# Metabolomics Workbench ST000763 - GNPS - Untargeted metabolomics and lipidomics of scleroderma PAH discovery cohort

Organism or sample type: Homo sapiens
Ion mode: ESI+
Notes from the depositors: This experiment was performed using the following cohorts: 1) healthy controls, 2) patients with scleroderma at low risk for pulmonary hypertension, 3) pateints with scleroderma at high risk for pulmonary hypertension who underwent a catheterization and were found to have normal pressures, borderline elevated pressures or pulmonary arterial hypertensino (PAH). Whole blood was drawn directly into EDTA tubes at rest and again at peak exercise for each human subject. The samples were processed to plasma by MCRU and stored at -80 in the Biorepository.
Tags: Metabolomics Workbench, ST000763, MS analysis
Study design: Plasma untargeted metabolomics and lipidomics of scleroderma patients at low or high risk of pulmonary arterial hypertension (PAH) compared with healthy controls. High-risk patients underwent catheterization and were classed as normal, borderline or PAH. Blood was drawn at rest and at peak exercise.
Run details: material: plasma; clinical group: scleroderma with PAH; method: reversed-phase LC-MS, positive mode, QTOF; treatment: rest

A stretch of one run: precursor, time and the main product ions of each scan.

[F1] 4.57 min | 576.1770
88.1136 ... 16
102.1276 ... 4
299.0227 ... 4
315.0558 ... 4
423.0085 ... 5
463.0482 ... 23
479.0798 ... 96
503.2725 ... 8
503.2918 ... 5
520.1068 ... 82
541.4617 ... 8
559.3471 ... 8
559.3751 ... 4
559.4792 ... 32
576.1704 ... 100

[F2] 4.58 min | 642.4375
119.0861 ... 21
385.2955 ... 4
505.3486 ... 8
625.4081 ... 100
642.4357 ... 53

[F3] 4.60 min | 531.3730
59.0626 ... 10
119.0850 ... 3
141.1410 ... 2
351.2520 ... 5
475.2218 ... 4
513.4535 ... 1
531.3698 ... 100

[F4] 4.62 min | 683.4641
500.4446 ... 5
510.1898 ... 8
511.1925 ... 11
566.2478 ... 5
567.2526 ... 15
621.3129 ... 4
622.3144 ... 19
623.3179 ... 100
624.4346 ... 8

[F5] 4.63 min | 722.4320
102.1289 ... 47
509.1815 ... 3
565.2490 ... 2
621.3096 ... 36
722.4272 ... 100

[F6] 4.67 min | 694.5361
74.0981 ... 54
184.0722 ... 10
509.1834 ... 6
565.2504 ... 5
579.5316 ... 100
621.3095 ... 40

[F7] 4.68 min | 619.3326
475.3010 ... 100

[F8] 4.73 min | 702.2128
184.0729 ... 23
223.0631 ... 10
266.9992 ... 9
281.0506 ... 13
297.0830 ... 8
341.0171 ... 22
355.0704 ... 45
371.0999 ... 45
429.0888 ... 33
445.1195 ... 33
519.1405 ... 3
643.2919 ... 34
644.2946 ... 75
667.1749 ... 11
702.2136 ... 100

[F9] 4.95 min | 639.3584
509.1838 ... 5
510.1875 ... 16
566.2506 ... 14
622.3141 ... 100

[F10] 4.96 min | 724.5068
60.0849 ... 3
88.1130 ... 5
100.1139 ... 3
102.1291 ... 15
103.1311 ... 4
184.0739 ... 7
327.2067 ... 4
625.4050 ... 10
664.2646 ... 4
665.4822 ... 6
667.2089 ... 3
683.2325 ... 68
707.3528 ... 4
707.4045 ... 15
707.4592 ... 5
724.5159 ... 100

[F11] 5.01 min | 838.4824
165.0928 ... 4
166.0929 ... 2
361.2751 ... 2
429.3766 ... 3
430.3645 ... 3
430.3828 ... 4
431.3762 ... 3
485.3519 ... 2
561.5004 ... 2
655.4895 ... 4
697.5121 ... 2
698.5175 ... 3
778.4871 ... 4
779.4865 ... 13
780.5265 ... 5
820.5958 ... 2
821.5190 ... 3
838.4872 ... 100

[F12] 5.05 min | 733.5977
184.0732 ... 27
675.5419 ... 100
733.5946 ... 17
